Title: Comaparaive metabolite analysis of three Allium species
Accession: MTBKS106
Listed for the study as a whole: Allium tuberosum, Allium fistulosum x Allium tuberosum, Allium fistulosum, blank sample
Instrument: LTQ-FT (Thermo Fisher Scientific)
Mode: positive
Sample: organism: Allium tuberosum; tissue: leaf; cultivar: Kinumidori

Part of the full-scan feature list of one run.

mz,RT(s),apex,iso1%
810.844,2232,1.7e4,-
266.233,2237,5.0e4,-
539.613,2239,1.9e4,-
1120.729,2239,1.4e4,-
463.137,2241,1.7e4,-
1352.874,2241,1.6e4,-
556.173,2242,1.5e4,-
740.523,2242,1.5e4,-
297.082,2246,2.9e4,-
876.478,2246,1.6e4,-
541.281,2248,3.2e4,-
376.032,2248,2.8e4,-
409.031,2248,1.9e4,-
315.097,2250,5.2e4,-
249.207,2250,3.8e4,-
810.883,2250,3.7e4,-
476.277,2250,2.7e4,-
558.585,2250,2.6e4,-
315.100,2250,1.9e4,-
224.012,2252,5.9e4,-
810.952,2252,2.3e4,-
318.093,2252,1.6e4,-
625.275,2252,1.5e4,-
237.044,2253,5.3e4,-
359.747,2253,2.3e4,-
378.025,2253,2.2e4,-
539.623,2253,2.1e4,-
359.741,2253,2.1e4,-
415.018,2253,2.0e4,-
198.185,2253,1.7e4,-
845.317,2255,1.6e4,-
266.233,2257,4.1e4,-
409.031,2257,2.0e4,-
309.998,2259,2.9e4,-
357.014,2259,2.1e4,-
359.750,2259,1.9e4,-
224.012,2260,4.5e4,-
558.920,2260,2.4e4,-
811.387,2260,1.7e4,-
215.849,2260,1.7e4,-
